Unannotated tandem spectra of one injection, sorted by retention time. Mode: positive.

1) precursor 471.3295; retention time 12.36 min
m/z 112.9562(23) / 149.0244(15) / 165.0851(16) / 184.8912(14) / 237.0761(13) / 298.8824(14) / 303.2144(15) / 372.8089(14) / 454.4302(13) / 471.3336(100).

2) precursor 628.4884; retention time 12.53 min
m/z 168.0663(6) / 229.1037(7) / 295.9478(7) / 311.3016(6) / 326.9897(8) / 532.5756(6) / 560.5024(100) / 561.5061(53) / 562.5080(22) / 586.5317(6).

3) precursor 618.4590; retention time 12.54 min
m/z 257.9723(18) / 393.9691(18) / 415.9679(19) / 455.9936(21) / 477.9910(18) / 540.0052(48) / 558.0264(22) / 560.5008(100) / 561.5003(66) / 616.5894(38).

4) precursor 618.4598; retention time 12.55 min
m/z 183.0629(11) / 183.1220(13) / 361.3701(11) / 475.9924(19) / 540.0010(23) / 560.4999(100) / 561.5019(36) / 573.3596(17) / 574.3713(14) / 615.5831(11).

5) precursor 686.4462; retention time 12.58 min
m/z 102.0660(13) / 143.0643(11) / 200.1235(17) / 230.1364(14) / 233.9852(11) / 242.2826(16) / 349.2464(12) / 560.5001(100) / 561.5061(53) / 562.5367(19).

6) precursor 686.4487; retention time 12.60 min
m/z 134.0936(21) / 145.0830(14) / 150.9377(13) / 249.1379(14) / 309.2843(13) / 560.5036(100) / 561.5018(69) / 562.5071(18) / 570.3055(13) / 684.5578(21).

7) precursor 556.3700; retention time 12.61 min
m/z 133.0849(100) / 170.1159(72) / 179.1066(75) / 181.0834(71) / 205.1122(63) / 228.1236(90) / 283.1555(84) / 309.2669(76) / 312.3051(76) / 373.2270(82).

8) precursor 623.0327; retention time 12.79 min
m/z 149.9454(26) / 159.0144(24) / 331.1035(34) / 393.9725(50) / 415.9763(29) / 455.9843(33) / 540.0043(100) / 558.0193(43) / 620.3623(31) / 623.0261(59).

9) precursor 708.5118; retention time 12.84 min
m/z 495.2670(54) / 496.2694(25) / 551.3239(100) / 552.3320(38) / 607.3887(85) / 608.3928(36) / 663.4517(52) / 664.4595(46) / 665.4722(29) / 705.4414(25).

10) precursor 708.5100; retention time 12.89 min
m/z 495.2653(61) / 496.2669(24) / 551.3277(72) / 552.3276(42) / 607.3879(100) / 608.3928(27) / 609.3987(14) / 663.4543(91) / 664.4570(39) / 665.4568(13).

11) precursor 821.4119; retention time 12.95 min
m/z 158.1013(12) / 162.1204(8) / 163.1293(9) / 165.1030(8) / 258.1639(12) / 663.4664(8) / 685.4329(100) / 685.5234(10) / 686.4439(26) / 687.4435(10).

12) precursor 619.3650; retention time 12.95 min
m/z 455.9920(56) / 456.9764(42) / 469.3009(39) / 482.2258(39) / 498.6855(40) / 540.0082(61) / 540.0626(49) / 561.5153(42) / 617.3869(53) / 619.3726(100).

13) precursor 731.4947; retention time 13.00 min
m/z 647.4360(4) / 685.4420(10) / 686.4387(100) / 687.4423(94) / 688.4482(26) / 689.4391(3) / 727.9848(4).

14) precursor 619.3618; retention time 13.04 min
m/z 152.9739(21) / 226.9181(21) / 227.1337(20) / 331.9522(36) / 374.0375(21) / 415.9751(24) / 416.9537(22) / 477.9988(24) / 596.9318(21) / 619.3622(100).

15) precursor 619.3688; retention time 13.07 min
m/z 289.9470(22) / 299.0161(19) / 455.9825(18) / 475.9924(33) / 477.9911(17) / 540.0037(81) / 558.0217(17) / 615.5818(18) / 616.5753(30) / 619.3610(100).

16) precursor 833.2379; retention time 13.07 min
m/z 166.0986(40) / 173.0801(25) / 221.0875(20) / 239.0965(43) / 299.0623(38) / 300.0641(18) / 355.0700(100) / 356.0703(48) / 357.0670(39) / 415.0339(34).

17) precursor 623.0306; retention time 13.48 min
m/z 331.9530(14) / 393.9701(10) / 413.9749(14) / 415.9713(13) / 455.9851(15) / 475.9897(15) / 477.9901(31) / 540.0054(60) / 558.0164(23) / 623.0331(100).

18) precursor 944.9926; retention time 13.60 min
m/z 292.9626(35) / 381.2379(29) / 432.8929(38) / 514.7030(32) / 531.7354(30) / 546.2817(30) / 566.8969(37) / 686.3914(34) / 746.9643(29) / 945.0001(100).

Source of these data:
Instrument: maXis
This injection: run type: blank
Study: CF Strains ASM Media
